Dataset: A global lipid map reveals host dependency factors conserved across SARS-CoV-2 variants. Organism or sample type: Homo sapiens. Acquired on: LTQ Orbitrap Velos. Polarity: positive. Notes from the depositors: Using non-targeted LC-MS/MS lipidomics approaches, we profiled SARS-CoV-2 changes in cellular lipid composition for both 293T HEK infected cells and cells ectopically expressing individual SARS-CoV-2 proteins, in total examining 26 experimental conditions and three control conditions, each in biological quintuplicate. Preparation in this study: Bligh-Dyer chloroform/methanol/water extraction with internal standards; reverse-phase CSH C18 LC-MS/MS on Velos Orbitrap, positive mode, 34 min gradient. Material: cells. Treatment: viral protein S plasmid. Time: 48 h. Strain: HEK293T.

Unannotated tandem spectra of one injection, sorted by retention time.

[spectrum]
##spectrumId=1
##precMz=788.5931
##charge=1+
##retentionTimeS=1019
(184.0567, 27)
(353.0854, 4)
(399.3455, 5)
(477.7004, 5)
(588.8377, 5)
(601.6760, 4)
(602.5004, 4)
(603.5717, 60)
(647.5241, 38)
(729.6193, 17)
(730.5414, 100)
(745.2826, 6)
(770.4715, 27)
(771.6219, 20)

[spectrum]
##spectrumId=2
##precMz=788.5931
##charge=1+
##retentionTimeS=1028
(105.9173, 5)
(170.8014, 5)
(172.9186, 5)
(184.0739, 100)
(198.8778, 5)
(215.7749, 6)
(250.8378, 6)
(339.2905, 6)
(420.6627, 5)
(494.5880, 5)
(603.5402, 24)
(634.6097, 6)
(647.5039, 10)
(765.3132, 5)

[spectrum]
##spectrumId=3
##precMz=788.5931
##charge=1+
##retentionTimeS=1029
(184.0577, 7)
(603.5662, 100)
(647.5072, 36)
(729.6169, 5)
(730.5723, 37)
(771.6679, 8)

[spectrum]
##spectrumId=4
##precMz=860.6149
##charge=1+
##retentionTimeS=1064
(110.0218, 4)
(120.9666, 18)
(207.9990, 100)
(283.0199, 6)
(653.5527, 18)
(675.5350, 18)

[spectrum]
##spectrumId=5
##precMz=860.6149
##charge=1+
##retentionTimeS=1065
(207.9108, 38)
(258.0702, 9)
(283.0261, 7)
(518.5059, 5)
(603.5182, 17)
(652.5972, 5)
(653.6777, 44)
(674.5887, 28)
(675.5828, 100)
(762.6025, 18)
(772.4897, 21)
(773.5458, 69)
(778.5488, 30)
(801.6725, 13)

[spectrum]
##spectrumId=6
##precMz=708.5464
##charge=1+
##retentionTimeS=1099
(184.0740, 100)
(185.0776, 27)
(186.0784, 12)

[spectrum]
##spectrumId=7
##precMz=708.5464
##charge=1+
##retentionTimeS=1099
(184.0442, 100)
(185.0405, 31)
(186.0305, 14)

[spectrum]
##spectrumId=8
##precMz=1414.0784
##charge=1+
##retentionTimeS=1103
(706.5643, 65)
(707.6096, 100)
(708.5953, 59)
(720.6038, 9)
(721.6234, 16)
(722.6385, 8)
(889.6884, 5)
(890.7106, 5)
(891.8030, 5)

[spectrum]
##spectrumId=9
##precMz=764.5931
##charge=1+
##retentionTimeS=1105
(184.0941, 43)
(578.8427, 6)
(579.6916, 8)
(623.5942, 100)
(706.6456, 76)
(733.9007, 5)
(746.7094, 12)

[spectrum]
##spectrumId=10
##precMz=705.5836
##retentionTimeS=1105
(184.0740, 100)
(185.0776, 28)
(186.0783, 11)

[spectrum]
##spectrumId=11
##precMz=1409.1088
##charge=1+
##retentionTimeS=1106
(703.5780, 61)
(705.8972, 7)
(706.6111, 73)
(720.6019, 8)
(887.9131, 4)
(889.5752, 100)

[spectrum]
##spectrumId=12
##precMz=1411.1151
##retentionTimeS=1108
(686.8344, 5)
(703.7058, 50)
(704.6409, 56)
(705.6630, 42)
(706.6346, 57)
(707.6427, 87)
(708.6279, 45)
(721.6925, 7)
(722.6442, 7)
(887.9293, 6)
(889.0222, 10)
(889.8197, 65)
(890.7068, 100)
(891.7036, 85)

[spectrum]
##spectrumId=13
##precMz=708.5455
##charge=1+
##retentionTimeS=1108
(184.0741, 100)
(185.0777, 26)
(186.0785, 13)

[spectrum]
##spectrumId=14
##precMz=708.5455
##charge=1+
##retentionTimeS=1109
(184.0760, 100)
(185.0912, 32)
(186.1472, 13)

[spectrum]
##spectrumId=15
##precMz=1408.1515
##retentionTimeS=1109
(686.8416, 4)
(703.6160, 66)
(704.6240, 100)
(705.6398, 67)
(718.6510, 5)
(886.6635, 41)
(887.6898, 78)
(888.6729, 66)

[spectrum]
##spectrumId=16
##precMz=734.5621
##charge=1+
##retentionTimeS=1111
(184.0620, 100)
(185.0350, 26)
(186.0581, 11)

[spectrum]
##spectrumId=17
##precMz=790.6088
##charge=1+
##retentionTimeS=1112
(183.9970, 25)
(262.2591, 11)
(591.6174, 4)
(605.5676, 43)
(610.6103, 20)
(628.6088, 6)
(649.5055, 100)
(732.5753, 44)

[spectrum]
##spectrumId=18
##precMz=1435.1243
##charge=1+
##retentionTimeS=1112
(703.6429, 54)
(732.6306, 82)
(746.5986, 9)
(914.8206, 16)
(915.7186, 100)

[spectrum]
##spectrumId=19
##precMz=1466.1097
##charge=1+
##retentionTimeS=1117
(732.6411, 56)
(733.6096, 100)
(734.6031, 53)
(746.5853, 9)
(747.6364, 15)
(748.6350, 8)
(916.7189, 6)
(1407.1871, 5)

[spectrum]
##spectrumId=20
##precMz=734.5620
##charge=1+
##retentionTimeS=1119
(184.0540, 100)
(185.0730, 27)
(186.0657, 12)

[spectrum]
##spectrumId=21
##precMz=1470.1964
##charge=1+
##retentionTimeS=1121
(732.5785, 100)
(737.9293, 9)
(738.7300, 67)
(746.5970, 10)
(752.6551, 4)
(915.0905, 27)
(915.7130, 97)

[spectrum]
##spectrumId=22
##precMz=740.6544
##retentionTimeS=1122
(184.0531, 100)
(185.1474, 34)
(186.0765, 11)
(599.4726, 6)
(722.7307, 18)

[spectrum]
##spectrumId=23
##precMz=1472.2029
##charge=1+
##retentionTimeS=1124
(732.6807, 52)
(733.6494, 78)
(734.6395, 49)
(738.7578, 37)
(739.7062, 63)
(740.6990, 27)
(746.6956, 5)
(747.6400, 10)
(748.7017, 5)
(753.7809, 5)
(915.6947, 58)
(916.6945, 100)
(917.7164, 70)

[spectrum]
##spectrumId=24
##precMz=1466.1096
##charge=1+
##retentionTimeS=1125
(732.5718, 57)
(733.5920, 100)
(734.5969, 49)
(746.6023, 7)
(747.6182, 13)
(748.6783, 9)
(916.6267, 7)

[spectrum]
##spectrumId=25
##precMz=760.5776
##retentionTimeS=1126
(184.0943, 45)
(185.0901, 10)
(577.7429, 4)
(700.9653, 9)
(701.7078, 100)

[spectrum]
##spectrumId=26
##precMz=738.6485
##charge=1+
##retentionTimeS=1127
(184.0853, 100)
(185.0613, 17)
(721.7263, 14)

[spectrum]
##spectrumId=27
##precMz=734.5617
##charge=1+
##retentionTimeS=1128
(184.0627, 100)
(185.0863, 27)
(186.1000, 13)

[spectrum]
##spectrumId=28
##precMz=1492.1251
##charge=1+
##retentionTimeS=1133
(732.6270, 71)
(733.6332, 94)
(734.6146, 43)
(746.6666, 6)
(747.7371, 16)
(748.7314, 7)
(758.6221, 66)
(759.6322, 100)
(760.6605, 58)
(772.6448, 6)
(773.6310, 13)
(774.7329, 6)
(916.6746, 7)
(1433.1340, 13)

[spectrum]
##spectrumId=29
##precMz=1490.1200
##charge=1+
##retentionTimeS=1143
(732.6238, 97)
(746.6874, 11)
(758.6226, 100)
(772.6837, 14)
(915.7902, 6)
(941.6975, 7)
(1431.2856, 5)

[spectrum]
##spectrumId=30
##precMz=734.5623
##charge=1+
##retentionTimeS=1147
(184.0261, 100)
(185.0334, 30)
(186.0162, 11)

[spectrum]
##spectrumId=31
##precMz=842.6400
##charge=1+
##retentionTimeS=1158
(657.7128, 16)
(760.6419, 29)
(782.7435, 5)
(783.7394, 7)
(784.6472, 100)

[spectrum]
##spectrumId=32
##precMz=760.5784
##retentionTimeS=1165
(184.0501, 100)
(185.0574, 22)
(186.1229, 5)
(478.2874, 5)
(506.3546, 4)
(701.6545, 8)

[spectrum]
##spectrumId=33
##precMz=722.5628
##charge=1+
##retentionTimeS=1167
(184.0741, 100)
(185.0777, 26)
(186.0785, 13)
(722.5592, 10)

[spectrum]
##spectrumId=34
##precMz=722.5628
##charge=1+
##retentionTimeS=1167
(184.0119, 100)
(184.9993, 29)
(186.0101, 13)
(598.4964, 18)
(705.4792, 7)

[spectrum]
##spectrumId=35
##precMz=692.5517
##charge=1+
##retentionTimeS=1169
(184.0737, 100)
(185.0774, 26)
(186.0781, 12)
(692.5549, 12)

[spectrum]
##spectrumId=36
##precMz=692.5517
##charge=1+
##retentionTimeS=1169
(184.0664, 100)
(185.0521, 28)
(186.0455, 11)

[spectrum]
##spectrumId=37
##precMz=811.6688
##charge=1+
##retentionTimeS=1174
(184.0350, 13)
(185.0532, 5)
(208.0153, 4)
(463.3610, 5)
(506.3105, 4)
(528.4272, 10)
(529.3632, 7)
(605.6522, 6)
(714.7230, 16)
(724.4314, 4)
(752.7944, 7)
(753.7018, 100)
(794.5856, 9)

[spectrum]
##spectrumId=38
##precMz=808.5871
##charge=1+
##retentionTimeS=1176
(184.0211, 100)
(624.5876, 7)
(747.5779, 7)
(748.5313, 42)
(749.5087, 11)

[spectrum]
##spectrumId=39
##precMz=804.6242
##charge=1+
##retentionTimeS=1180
(95.0863, 7)
(184.0738, 100)
(250.2076, 4)
(339.2916, 4)
(370.6856, 4)
(605.5500, 15)
(619.5662, 15)
(621.4904, 6)
(663.5431, 7)
(676.8934, 4)
(721.4711, 5)

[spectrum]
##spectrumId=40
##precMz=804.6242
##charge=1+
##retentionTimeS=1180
(184.0844, 5)
(605.6277, 68)
(619.6258, 52)
(663.6030, 30)
(745.6094, 15)
(746.6807, 100)
(761.6353, 4)

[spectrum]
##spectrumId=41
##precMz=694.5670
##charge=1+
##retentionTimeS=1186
(184.0741, 100)
(185.0777, 29)
(186.0786, 13)

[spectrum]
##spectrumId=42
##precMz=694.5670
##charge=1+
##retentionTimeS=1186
(184.0531, 100)
(185.0770, 31)
(186.1522, 11)

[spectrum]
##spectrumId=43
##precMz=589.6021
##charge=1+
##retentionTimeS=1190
(205.2023, 8)
(249.2606, 11)
(251.3166, 9)
(265.2693, 42)
(271.2082, 8)
(280.1416, 15)
(283.0591, 15)
(419.3472, 10)
(422.6787, 8)
(513.5279, 100)
(530.5106, 15)
(531.6107, 84)
(561.2999, 10)
(571.6417, 7)

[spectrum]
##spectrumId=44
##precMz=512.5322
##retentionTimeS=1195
(242.2471, 7)
(258.3079, 10)
(270.3071, 100)
(271.3132, 13)
(288.3176, 27)
(289.3236, 20)
(494.5203, 5)
(512.5328, 39)

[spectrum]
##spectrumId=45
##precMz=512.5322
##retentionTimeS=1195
(242.2407, 7)
(259.3065, 5)
(270.2805, 37)
(271.2917, 100)
(288.3464, 14)
(289.3262, 58)
(482.5509, 5)
(493.5586, 6)
(494.5453, 33)
(495.5563, 84)

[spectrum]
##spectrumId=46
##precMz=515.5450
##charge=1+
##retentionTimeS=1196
(242.3057, 4)
(273.3331, 16)
(289.3530, 9)
(290.3569, 13)
(484.5279, 18)
(485.5913, 6)
(496.5437, 100)
(497.5884, 34)

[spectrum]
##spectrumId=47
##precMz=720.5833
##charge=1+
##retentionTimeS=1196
(184.0740, 100)
(185.0776, 25)
(186.0783, 10)

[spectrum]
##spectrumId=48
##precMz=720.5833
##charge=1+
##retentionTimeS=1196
(184.0343, 100)
(185.0471, 28)
(186.0235, 10)

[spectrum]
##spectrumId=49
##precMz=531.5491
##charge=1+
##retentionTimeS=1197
(105.0014, 4)
(259.3143, 12)
(263.2142, 4)
(271.3134, 100)
(289.3250, 23)

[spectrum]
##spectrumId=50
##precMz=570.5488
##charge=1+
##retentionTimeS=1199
(121.1299, 9)
(123.0957, 14)
(125.1616, 6)
(135.1032, 18)
(137.1296, 10)
(149.1954, 12)
(150.1875, 4)
(151.1613, 6)
(153.1056, 10)
(163.1189, 4)
(207.2111, 10)
(225.2052, 100)
(496.5718, 30)
(514.6710, 8)

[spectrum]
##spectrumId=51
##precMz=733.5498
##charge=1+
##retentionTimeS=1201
(120.9667, 57)
(145.9985, 6)
(164.0092, 100)
(184.0742, 12)
(448.2840, 7)
(570.5501, 83)
(592.5322, 77)
(690.5094, 18)
(733.5519, 4)

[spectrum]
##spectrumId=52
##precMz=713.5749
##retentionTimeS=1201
(570.6840, 12)
(571.6955, 15)
(572.6525, 100)

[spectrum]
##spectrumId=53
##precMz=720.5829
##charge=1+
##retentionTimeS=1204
(184.0742, 100)
(185.0778, 25)
(186.0785, 11)

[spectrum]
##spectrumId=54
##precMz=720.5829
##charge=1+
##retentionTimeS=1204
(184.0503, 100)
(185.0735, 27)
(186.0271, 12)

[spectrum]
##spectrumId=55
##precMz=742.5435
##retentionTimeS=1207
(184.0243, 34)
(601.5285, 100)
(682.5247, 19)
(683.4912, 8)

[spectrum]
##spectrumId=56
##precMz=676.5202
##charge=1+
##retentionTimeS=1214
(266.2865, 7)
(267.2883, 9)
(268.2905, 5)
(311.2592, 68)
(312.2625, 100)
(313.2652, 67)
(364.2633, 9)
(365.2642, 12)
(366.2693, 7)
(535.5058, 5)

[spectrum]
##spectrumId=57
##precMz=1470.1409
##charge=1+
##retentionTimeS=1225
(734.0024, 7)
(734.6790, 59)
(735.6528, 100)
(736.6370, 49)
(748.6713, 10)
(749.6235, 12)
(750.7887, 9)
(917.8556, 5)
(918.7628, 8)
(1411.2410, 5)

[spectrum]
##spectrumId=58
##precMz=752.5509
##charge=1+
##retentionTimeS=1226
(361.2769, 7)
(362.2613, 10)
(363.3663, 15)
(364.2708, 70)
(365.2607, 100)
(366.2470, 50)
(387.2933, 27)
(388.2931, 54)
(389.2989, 41)
(390.2933, 28)
(391.2949, 38)
(392.2943, 18)
(709.4895, 9)
(734.5118, 61)

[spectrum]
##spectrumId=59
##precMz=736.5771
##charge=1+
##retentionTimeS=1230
(184.0739, 100)
(185.0775, 28)
(186.0782, 11)

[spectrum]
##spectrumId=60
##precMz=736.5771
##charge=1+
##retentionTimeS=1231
(184.0734, 100)
(185.0847, 27)
(186.0836, 13)

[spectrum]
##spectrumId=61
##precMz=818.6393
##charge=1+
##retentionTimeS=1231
(184.0229, 73)
(480.4741, 6)
(578.4481, 15)
(633.7086, 7)
(677.6998, 18)
(760.5475, 100)
(775.7491, 4)

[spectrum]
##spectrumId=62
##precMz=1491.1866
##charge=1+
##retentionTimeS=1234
(730.9615, 10)
(731.6519, 53)
(760.5851, 81)
(774.6677, 12)
(943.6029, 100)

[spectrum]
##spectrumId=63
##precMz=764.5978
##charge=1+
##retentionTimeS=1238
(184.0741, 100)
(185.0777, 44)
(186.0785, 48)
(187.0819, 11)

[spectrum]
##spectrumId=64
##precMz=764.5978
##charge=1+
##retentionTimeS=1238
(184.0236, 100)
(185.0231, 47)
(186.0406, 44)
(187.0861, 10)

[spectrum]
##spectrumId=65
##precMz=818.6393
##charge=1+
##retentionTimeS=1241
(184.0723, 5)
(633.7594, 12)
(677.6953, 18)
(759.8122, 7)
(760.7122, 100)

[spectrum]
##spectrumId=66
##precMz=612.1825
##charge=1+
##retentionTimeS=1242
(91.0576, 23)
(149.0454, 29)
(167.0560, 17)
(221.0851, 30)
(239.0957, 33)
(285.0105, 41)
(286.0107, 21)
(287.0080, 33)
(299.0628, 27)
(301.0604, 24)
(355.0710, 65)
(356.0715, 48)
(357.0688, 100)
(420.9940, 16)

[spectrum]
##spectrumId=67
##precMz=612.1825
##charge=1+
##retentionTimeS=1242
(221.0509, 7)
(281.0460, 5)
(283.0537, 5)
(355.0730, 71)
(356.0817, 53)
(357.0842, 100)
(373.0817, 5)
(579.2215, 7)

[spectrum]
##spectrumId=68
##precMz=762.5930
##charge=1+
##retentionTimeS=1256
(184.0434, 100)
(185.0188, 25)
(186.0255, 6)
(506.3157, 5)
(718.4797, 6)
(719.5030, 7)

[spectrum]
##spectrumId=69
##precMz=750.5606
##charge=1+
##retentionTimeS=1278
(146.9824, 4)
(184.0739, 100)
(185.0775, 25)
(186.0783, 9)

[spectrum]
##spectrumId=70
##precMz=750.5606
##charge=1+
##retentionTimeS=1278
(184.0391, 100)
(185.0468, 18)
(186.1357, 5)
(359.4151, 5)
(364.3253, 6)
(387.3245, 7)
(392.3235, 13)
(608.6612, 5)
(625.5935, 24)
(626.6068, 28)
(651.5635, 6)
(663.4794, 8)
(706.5588, 38)
(707.5505, 21)

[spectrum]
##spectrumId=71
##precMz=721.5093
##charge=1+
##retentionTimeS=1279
(184.0509, 100)
(185.0558, 12)
(186.0889, 4)
(580.6079, 13)

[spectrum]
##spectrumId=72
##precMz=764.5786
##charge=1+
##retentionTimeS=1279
(361.2806, 4)
(378.2804, 100)
(387.3156, 51)
(404.3049, 19)
(746.5848, 18)

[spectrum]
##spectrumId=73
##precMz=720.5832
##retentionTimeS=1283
(184.0776, 100)
(185.0752, 27)
(186.0815, 11)
(480.4122, 4)
(579.6537, 5)

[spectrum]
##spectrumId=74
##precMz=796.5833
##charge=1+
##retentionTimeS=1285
(184.0442, 9)
(613.5650, 19)
(654.6705, 6)
(655.6433, 9)
(737.6000, 100)
(738.2103, 41)

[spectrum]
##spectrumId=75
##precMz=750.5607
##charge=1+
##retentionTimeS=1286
(184.0630, 100)
(185.1027, 15)
(186.1527, 5)
(359.4216, 5)
(364.3184, 13)
(390.3480, 7)
(392.3477, 12)
(603.4578, 6)
(626.7206, 20)
(652.6511, 4)
(663.4377, 13)
(706.6009, 6)
(707.5759, 19)
(721.4292, 16)

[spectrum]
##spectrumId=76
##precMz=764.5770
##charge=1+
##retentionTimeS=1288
(102.1279, 13)
(146.9821, 6)
(184.0737, 100)
(185.0774, 16)
(186.0783, 7)
(359.2589, 5)
(378.2771, 4)
(387.2901, 22)

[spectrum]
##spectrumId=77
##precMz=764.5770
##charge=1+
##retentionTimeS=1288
(184.0363, 43)
(359.3611, 17)
(378.2408, 100)
(387.3238, 58)
(392.3567, 16)
(404.3607, 22)
(406.3089, 71)
(623.6205, 8)
(639.6357, 19)
(640.6163, 36)
(663.3791, 8)
(721.3406, 8)
(734.3696, 8)
(746.5717, 34)

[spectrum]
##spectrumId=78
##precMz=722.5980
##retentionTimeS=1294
(184.0741, 100)
(185.0777, 26)
(186.0785, 11)

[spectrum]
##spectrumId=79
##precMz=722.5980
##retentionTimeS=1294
(184.0061, 100)
(185.0182, 31)
(186.0242, 11)

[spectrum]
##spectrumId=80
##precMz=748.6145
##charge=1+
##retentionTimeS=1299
(184.0574, 100)
(185.0872, 26)
(186.0485, 8)
(386.2512, 5)
(607.6475, 11)
(705.5027, 69)

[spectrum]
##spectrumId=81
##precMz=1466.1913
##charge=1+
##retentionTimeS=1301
(720.5632, 99)
(734.6697, 12)
(746.5847, 100)
(760.5789, 17)
(903.6571, 9)
(929.7610, 9)
(1407.2783, 5)

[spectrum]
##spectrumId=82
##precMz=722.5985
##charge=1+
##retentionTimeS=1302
(184.0740, 100)
(185.0776, 27)
(186.0784, 11)

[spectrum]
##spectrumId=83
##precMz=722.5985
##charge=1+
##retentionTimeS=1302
(184.0669, 100)
(185.0517, 31)
(186.1359, 12)
(705.5564, 5)

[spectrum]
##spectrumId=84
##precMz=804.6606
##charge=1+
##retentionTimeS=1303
(386.4555, 28)
(418.4178, 32)
(419.4177, 59)
(420.4811, 17)
(605.6692, 25)
(619.6790, 40)
(663.6548, 100)
(664.6667, 10)
(745.0657, 15)
(745.7313, 58)
(746.8553, 21)
(761.6426, 70)
(768.8594, 11)
(786.6030, 18)

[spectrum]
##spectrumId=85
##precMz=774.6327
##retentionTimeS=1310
(184.0075, 100)
(185.0345, 18)
(731.5351, 21)

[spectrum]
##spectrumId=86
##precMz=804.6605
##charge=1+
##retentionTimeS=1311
(292.2790, 5)
(390.2857, 100)
(415.3309, 52)
(663.6188, 6)
(786.6028, 11)

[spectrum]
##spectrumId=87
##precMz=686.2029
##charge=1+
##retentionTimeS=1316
(266.2964, 10)
(267.3029, 9)
(341.0483, 17)
(342.0711, 7)
(343.1268, 15)
(355.0874, 15)
(356.0758, 8)
(357.1026, 15)
(429.0854, 50)
(430.1060, 40)
(431.0904, 100)
(447.0762, 4)

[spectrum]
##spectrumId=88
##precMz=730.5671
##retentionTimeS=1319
(184.0743, 12)
(292.2997, 5)
(293.3031, 5)
(294.3064, 5)
(339.2904, 60)
(340.2937, 100)
(341.2968, 54)
(390.2783, 11)
(391.2809, 18)
(392.2855, 7)
(712.5512, 4)

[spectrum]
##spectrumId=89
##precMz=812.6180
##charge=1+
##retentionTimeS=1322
(184.0468, 100)
(628.6686, 5)
(752.5685, 26)
(753.5723, 12)
(754.5734, 12)
(769.6183, 5)

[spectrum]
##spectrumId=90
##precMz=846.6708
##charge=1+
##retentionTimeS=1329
(183.9906, 43)
(578.3896, 8)
(661.6420, 34)
(785.7122, 5)
(786.6670, 16)
(787.8450, 15)
(788.6283, 100)

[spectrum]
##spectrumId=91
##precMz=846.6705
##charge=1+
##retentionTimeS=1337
(661.6931, 100)
(705.6583, 52)
(788.6726, 44)
